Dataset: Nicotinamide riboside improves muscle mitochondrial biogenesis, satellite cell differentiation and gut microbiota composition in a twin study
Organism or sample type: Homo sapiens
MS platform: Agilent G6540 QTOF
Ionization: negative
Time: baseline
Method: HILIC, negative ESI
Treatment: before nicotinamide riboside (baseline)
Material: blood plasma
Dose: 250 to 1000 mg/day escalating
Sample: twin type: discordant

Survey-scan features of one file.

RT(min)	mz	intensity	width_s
0.22	817.004	1.0e3	8
0.22	739.013	8.9e2	6
0.23	402.994	1.1e3	9
0.23	612.998	1.1e3	12
0.24	360.992	1.2e3	11
0.24	332.999	1.2e3	6
0.24	661.000	1.1e3	4
0.24	845.007	1.0e3	18
0.25	368.990	1.3e3	7
0.25	526.990	9.6e2	5
0.26	405.000	1.3e3	5
0.26	312.991	1.2e3	4
0.26	493.000	1.1e3	10
0.26	661.007	9.5e2	9
0.27	619.000	1.1e3	20
0.27	446.992	1.1e3	6
0.27	516.990	1.1e3	5
0.27	767.010	1.0e3	10
0.27	761.006	8.9e2	10
0.27	841.012	8.5e2	8
0.28	444.995	1.1e3	7
0.28	392.994	1.0e3	3
0.28	589.001	1.0e3	11
0.28	718.998	9.9e2	18
0.28	828.992	9.6e2	9
0.28	412.992	9.6e2	5
0.28	212.980	8.5e2	7
0.29	415.000	1.2e3	4
0.29	352.994	1.1e3	5
0.30	735.004	9.8e2	11
0.30	760.995	9.8e2	7
0.30	559.003	8.6e2	6
0.31	492.995	1.2e3	9
0.31	528.993	1.1e3	7
0.31	512.995	1.0e3	10
0.31	993.009	8.3e2	7
0.32	226.991	1.1e3	7
0.32	707.004	1.0e3	4
0.32	660.996	9.8e2	6
0.32	825.004	9.4e2	2
0.32	322.990	9.3e2	7
0.33	460.994	1.0e3	12
0.33	963.000	8.8e2	6
0.34	444.988	1.1e3	7
0.34	304.999	8.5e2	4
0.35	424.991	1.3e3	8
0.35	708.995	8.9e2	5
0.37	284.997	1.0e3	7
0.37	592.997	9.0e2	11
0.38	248.997	8.4e2	7
0.39	638.994	1.1e3	4
0.39	240.991	8.9e2	4
0.41	1205.240	1.3e3	2
0.41	1269.249	1.2e3	2
0.44	168.990	9.1e2	11
0.44	943.000	8.8e2	14
0.45	348.996	1.3e3	10
0.45	715.002	1.1e3	24
0.45	803.005	1.1e3	32
0.45	817.006	1.1e3	32
0.45	246.984	1.1e3	4
0.45	831.006	1.0e3	24
0.45	757.012	9.9e2	6
0.45	913.003	9.7e2	13
0.45	270.982	9.4e2	6
0.45	247.000	9.3e2	17
0.45	914.999	8.6e2	9
0.45	917.002	8.6e2	12
0.45	190.994	8.5e2	5
0.45	947.011	8.2e2	35
0.46	693.009	1.3e3	9
0.46	134.865	1.3e3	2
0.46	747.012	1.2e3	5
0.46	685.007	1.2e3	8
0.46	837.004	1.2e3	22
0.46	670.998	1.2e3	36
0.46	224.997	1.2e3	9
0.46	707.009	1.1e3	7
0.46	773.005	1.1e3	20
0.46	811.007	1.1e3	20
0.46	973.009	1.0e3	18
0.46	885.008	9.3e2	24
0.46	1001.009	8.3e2	28
0.47	827.006	1.3e3	29
0.47	274.993	1.3e3	17
0.47	733.005	1.3e3	35
0.47	719.007	1.3e3	22
0.47	801.004	1.3e3	26
0.47	312.992	1.3e3	20
0.47	851.011	1.3e3	10
0.47	775.003	1.2e3	8
0.47	791.005	1.2e3	21
0.47	556.998	1.2e3	21
0.47	819.005	1.2e3	20
0.47	328.995	1.2e3	25
0.47	755.007	1.2e3	10
0.47	847.002	1.2e3	14
0.47	208.985	1.2e3	4
0.47	853.008	1.1e3	31
0.47	767.000	1.1e3	26
0.47	873.006	1.1e3	26
0.47	901.008	1.1e3	53
0.47	735.008	1.1e3	17
0.47	833.003	1.0e3	30
0.47	881.005	1.0e3	4
0.47	843.009	9.9e2	17
0.47	849.001	9.9e2	19
0.47	937.007	9.8e2	41
0.47	903.013	9.0e2	18
0.47	867.010	8.7e2	8
0.47	997.013	8.6e2	20
0.47	969.013	8.4e2	17
0.47	1005.011	8.3e2	28
0.48	711.005	1.3e3	24
0.48	777.007	1.3e3	32
0.48	446.994	1.3e3	8
0.48	709.003	1.3e3	14
0.48	753.007	1.3e3	17
0.48	707.000	1.2e3	9
0.48	861.007	1.1e3	25
0.48	787.006	1.1e3	30
0.48	879.009	9.5e2	16
0.48	963.006	9.4e2	9
0.48	767.010	9.2e2	4
0.48	971.007	8.8e2	31
0.48	1021.009	8.5e2	5
0.48	897.007	8.2e2	11
0.49	659.002	1.3e3	53
0.49	603.005	1.3e3	10
0.49	821.007	1.2e3	12
0.49	781.010	1.2e3	6
0.49	859.006	1.2e3	23
0.49	813.010	1.1e3	12
0.49	899.008	1.0e3	19
0.49	909.006	9.6e2	34
0.49	807.011	9.4e2	6
0.49	272.996	8.9e2	18
0.49	893.007	8.6e2	39
0.49	923.008	8.4e2	22
0.49	927.006	8.4e2	16
0.50	815.008	1.2e3	25
0.50	789.007	1.2e3	17
0.50	715.010	1.1e3	7
0.50	280.984	1.1e3	5
0.50	931.006	1.0e3	47
0.50	839.007	1.0e3	13
0.50	783.004	9.6e2	13
0.50	943.018	9.2e2	6
0.50	917.011	8.3e2	17
0.51	841.004	1.2e3	17
0.51	823.009	1.1e3	27
0.51	785.002	1.0e3	21
0.51	987.009	9.5e2	12
0.52	757.007	1.2e3	18
0.52	857.007	1.1e3	31
0.52	905.007	8.7e2	20
0.53	851.006	1.0e3	16
0.53	915.010	9.1e2	9
0.53	925.004	8.8e2	41
0.54	382.995	1.2e3	6
0.54	975.011	9.1e2	32
0.55	1117.020	8.3e2	5
0.56	657.006	1.3e3	11
0.56	360.991	1.1e3	5
0.56	760.998	9.5e2	5
0.58	412.992	1.0e3	4
0.58	979.001	9.5e2	3
0.59	692.999	1.1e3	9
0.59	703.001	1.0e3	11
0.59	778.997	8.4e2	8
0.60	334.986	1.2e3	4
0.60	805.006	1.0e3	46
0.63	752.998	1.0e3	7
0.63	835.008	8.7e2	12
0.64	538.995	1.2e3	20
0.64	775.011	1.2e3	12
0.64	797.005	1.0e3	28
0.64	682.997	9.9e2	4
0.65	586.997	1.3e3	4
0.65	450.996	1.2e3	6
0.65	256.990	1.2e3	8
0.65	779.007	1.2e3	13
0.65	254.988	1.1e3	8
0.65	266.993	9.8e2	4
0.65	246.993	9.2e2	12
0.66	492.998	1.3e3	11
0.66	348.995	1.3e3	9
0.66	460.998	1.3e3	4
0.66	781.008	1.2e3	21
0.66	517.001	1.2e3	9
0.66	737.013	1.2e3	5
0.66	569.005	1.2e3	12
0.66	542.996	1.0e3	17
0.66	725.011	1.0e3	7
0.66	689.000	1.0e3	23
0.66	809.003	8.7e2	13
0.66	246.982	8.5e2	7
0.67	284.996	1.3e3	7
0.67	503.000	1.3e3	8
0.67	320.999	1.2e3	9
0.67	304.992	1.1e3	17
0.67	511.001	1.1e3	15
0.67	281.002	9.9e2	9
0.67	773.006	9.5e2	7
0.67	721.003	9.4e2	5
0.67	871.007	8.2e2	21
0.68	487.003	1.3e3	6
0.68	424.993	1.2e3	13
0.68	668.998	1.1e3	5
0.68	683.007	1.0e3	4
0.68	316.995	1.0e3	14
0.68	755.005	9.3e2	41
0.68	260.997	8.9e2	10
0.69	280.987	1.3e3	10
0.69	338.994	1.2e3	17
0.69	212.996	1.2e3	11
0.69	354.996	1.1e3	7
0.69	559.002	1.1e3	8
0.69	255.088	1.1e3	3
0.69	330.992	1.1e3	10
0.69	883.014	9.4e2	6
0.69	845.003	9.3e2	20
0.69	839.012	9.1e2	4
0.69	859.009	9.0e2	15
0.69	248.997	9.0e2	20
0.70	366.996	1.2e3	24
0.70	619.003	1.1e3	12
0.70	649.007	1.0e3	6
0.70	811.001	1.0e3	15
0.70	684.999	9.1e2	7
0.70	743.005	9.0e2	47
0.71	819.002	1.0e3	20
0.71	919.010	8.2e2	24
0.72	346.993	1.3e3	7
0.72	568.997	1.2e3	2
0.72	792.530	9.3e2	10
0.73	372.997	1.3e3	10
0.73	520.995	1.2e3	10
0.73	492.993	1.1e3	17
0.73	558.991	9.8e2	6
0.73	748.996	9.4e2	18
0.74	870.545	1.3e3	9
0.74	594.998	1.2e3	13
0.74	613.006	1.2e3	6
0.74	388.992	1.0e3	4
0.74	238.995	8.2e2	22
0.75	340.998	1.3e3	5
0.75	394.988	1.2e3	11
0.75	642.998	9.7e2	9
0.75	252.990	9.2e2	7
0.75	883.002	8.9e2	3
0.76	565.004	1.3e3	6
0.76	604.996	1.3e3	5
0.76	524.996	1.2e3	16
0.76	629.001	1.1e3	55
0.77	467.000	1.2e3	9
0.77	379.000	9.2e2	3
0.77	702.994	9.0e2	7
0.78	979.008	9.7e2	19
0.78	349.000	9.0e2	6
0.79	500.993	1.3e3	15
0.79	509.001	9.6e2	9
0.79	334.996	8.7e2	7
0.80	226.993	1.1e3	5
0.80	242.990	8.7e2	7
0.81	809.011	1.0e3	3
0.81	788.998	9.3e2	4
0.81	872.997	8.4e2	8
0.82	666.996	1.0e3	13
0.82	328.989	8.8e2	3
0.82	113.989	8.6e2	20
0.83	575.004	9.6e2	6
0.83	646.995	8.5e2	7
0.84	430.994	1.0e3	4
0.84	835.000	9.2e2	9
0.85	639.004	1.1e3	8
0.85	867.005	9.5e2	27
0.85	720.999	8.6e2	12
0.86	400.993	1.1e3	4
0.86	584.995	1.1e3	13
0.86	386.995	1.0e3	5
0.86	725.006	9.8e2	7
0.86	630.995	9.4e2	9
0.87	530.998	1.2e3	4
0.87	636.996	1.1e3	4
0.88	450.998	1.1e3	7
0.88	312.992	9.1e2	10
0.89	656.999	9.6e2	10
0.89	348.994	9.4e2	7
0.90	547.004	1.2e3	6
0.90	819.013	1.0e3	9
0.90	587.000	9.5e2	12
0.92	883.010	9.6e2	25
0.92	240.991	8.6e2	13
0.92	849.007	8.5e2	12
0.93	334.991	1.2e3	23
0.93	837.006	9.9e2	43
0.93	514.993	9.4e2	4
0.94	773.580	1.1e3	6
0.94	442.997	1.0e3	9
0.94	807.017	8.5e2	5
0.96	815.552	1.1e3	4
0.97	380.992	1.0e3	15
0.98	400.992	1.3e3	3
0.98	587.007	1.1e3	4
0.98	804.998	8.4e2	4
0.99	736.523	1.2e3	3
0.99	414.995	1.2e3	22
1.01	819.005	1.0e3	6
1.01	885.008	8.2e2	11
1.02	861.002	9.8e2	10
1.02	208.985	9.5e2	7
1.02	525.001	9.0e2	6
1.03	500.997	1.3e3	7
1.03	224.997	1.3e3	3
1.03	292.987	1.3e3	17
1.03	653.000	1.3e3	10
1.03	380.997	1.3e3	19
1.03	304.990	1.3e3	7
1.03	382.997	1.3e3	39
1.03	546.998	1.3e3	15
1.03	631.002	1.3e3	14
1.03	727.003	1.2e3	20
1.03	853.006	1.2e3	9
1.03	619.002	1.2e3	23
1.03	228.993	1.1e3	27
1.03	574.998	1.1e3	19
1.03	685.005	1.1e3	13
1.03	829.005	1.1e3	13
1.03	839.009	1.1e3	10
1.03	714.999	1.1e3	39
1.03	678.997	1.0e3	9
1.03	625.001	1.0e3	32
1.03	751.007	1.0e3	31
1.03	705.003	1.0e3	6
1.03	238.995	9.5e2	9
1.03	807.008	9.4e2	12
1.03	983.005	9.4e2	4
1.03	811.014	9.3e2	14
1.03	771.007	9.3e2	12
1.03	777.009	9.1e2	32
1.03	909.010	9.1e2	10
1.03	875.006	8.6e2	32
1.03	724.996	8.6e2	9
1.03	745.003	8.5e2	10
1.03	895.004	8.4e2	29
1.03	246.998	8.3e2	7
1.04	669.000	1.3e3	18
1.04	176.998	1.3e3	6
1.04	529.003	1.3e3	10
1.04	444.994	1.3e3	40
1.04	553.000	1.3e3	30
1.04	550.995	1.3e3	8
1.04	691.006	1.3e3	8
1.04	693.003	1.3e3	6
1.04	620.995	1.3e3	12
1.04	360.996	1.2e3	12
1.04	851.007	1.2e3	15
1.04	611.005	1.2e3	15
1.04	286.990	1.2e3	4
1.04	527.000	1.2e3	7
1.04	94.995	1.2e3	4
1.04	348.994	1.2e3	31
1.04	719.004	1.2e3	18
1.04	134.865	1.2e3	3
1.04	470.998	1.2e3	10
1.04	681.001	1.2e3	6
1.04	636.999	1.2e3	43
1.04	594.997	1.2e3	7
1.04	673.005	1.1e3	13
1.04	643.001	1.1e3	11
1.04	209.004	1.1e3	4
1.04	749.010	1.1e3	4
1.04	735.005	1.1e3	21
1.04	545.004	1.1e3	15
1.04	289.003	1.1e3	5
1.04	789.004	1.1e3	40
1.04	786.999	1.1e3	11
1.04	641.002	1.0e3	42
1.04	689.005	9.8e2	10
1.04	841.004	9.7e2	8
1.04	266.990	9.7e2	6
1.04	869.004	9.7e2	17
1.04	775.007	9.6e2	22
1.04	785.005	9.4e2	13
1.04	779.006	9.3e2	9
1.04	968.999	9.2e2	10
1.04	881.013	9.0e2	6
1.04	843.007	8.9e2	30
1.04	857.006	8.9e2	60
1.04	791.002	8.8e2	18
1.04	803.009	8.8e2	7
1.04	146.988	8.8e2	7
1.04	799.001	8.8e2	20
1.04	132.868	8.4e2	3
1.04	965.001	8.4e2	14
1.04	328.994	8.3e2	5
1.04	847.001	8.2e2	15
1.05	564.996	1.3e3	11
1.05	579.000	1.3e3	32
